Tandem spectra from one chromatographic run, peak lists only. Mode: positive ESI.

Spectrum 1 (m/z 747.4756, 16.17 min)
strong (>30%): 747.4691
medium (5-30%): 531.3739 530.3673 146.0633 159.0649 353.2361 158.0677 532.3729
weak (<5%): 309.2047 421.1795 147.0692 446.2874 218.1006 335.2458 313.2253 513.3553 395.2505 217.1071

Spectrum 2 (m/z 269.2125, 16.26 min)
strong (>30%): 135.0969 105.0678 95.0789 107.0617
medium (5-30%): 109.0964 106.0624 121.1027 108.0887 130.1509 194.1016 253.9230 156.0650 155.8102 254.2409 148.0482 112.0263 125.0914 92.0419

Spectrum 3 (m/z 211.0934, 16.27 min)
strong (>30%): 115.0532
medium (5-30%): 140.0484 116.0544 169.0755 141.0552 211.0902
weak (<5%): 113.0381 142.0631

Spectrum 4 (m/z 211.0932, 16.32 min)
strong (>30%): 115.0533
medium (5-30%): 140.0497 116.0540 169.0757 141.0545 139.0532 168.0698 142.0629
weak (<5%): 211.0911

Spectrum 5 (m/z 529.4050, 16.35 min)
strong (>30%): 511.3887 529.4002 512.3920
medium (5-30%): 375.2632 513.3672 495.3540 376.2769

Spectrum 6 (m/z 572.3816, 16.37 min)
strong (>30%): 357.2772
medium (5-30%): 358.2813 375.2861 339.2699
weak (<5%): 359.2824

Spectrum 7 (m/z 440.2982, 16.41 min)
strong (>30%): 405.2599 280.1477
medium (5-30%): 387.2558 365.1526 415.2118 386.1641 388.2487 389.2582 105.0680 281.1525 406.2655 396.2901 308.1452 100.0517 351.2286 341.1615 341.2333 333.2313

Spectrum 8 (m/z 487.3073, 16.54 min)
strong (>30%): 355.2627 371.2574 373.2735
medium (5-30%): 356.2649 372.2608 353.2468 374.2751 337.2518
weak (<5%): 105.0688

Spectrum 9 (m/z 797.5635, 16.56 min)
strong (>30%): 355.2634 373.2698 371.2564 356.2639 372.2579
medium (5-30%): 390.2021 353.2545 374.2661 392.1914 390.2938 391.1808 391.2760 354.2497 335.2360 337.2473 357.2714 105.0681 797.5546

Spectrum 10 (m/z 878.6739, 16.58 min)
strong (>30%): 863.6522 418.3387 382.3141 862.6495 381.3085 364.3029 471.3875 417.3343 470.3790 356.2618 355.2546 400.3279 473.3170 383.3207 472.3824
medium (5-30%): 365.3084 363.3034 475.2960

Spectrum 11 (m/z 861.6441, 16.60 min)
strong (>30%): 381.3137 400.3284 382.3152 418.3394 399.3238 417.3275 438.3162 355.2598 436.3136 373.2719 455.2018 364.3137 363.3037 454.3456 437.3075
medium (5-30%): 356.2669 371.2539 456.2213

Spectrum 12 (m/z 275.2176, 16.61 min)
strong (>30%): 91.0466 103.0454 145.0859
medium (5-30%): 257.9333 178.8930 92.0501

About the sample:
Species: Streptomyces
Acquired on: micrOTOF-Q II
Preparation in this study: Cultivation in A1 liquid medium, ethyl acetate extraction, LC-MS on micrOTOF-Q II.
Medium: A1 liquid medium
Material: bacterial culture extract
Strain: BRB-033
Extract: ethyl acetate
Method: micrOTOF-Q II
Title: Marine Bacteria from Sao / Brazil
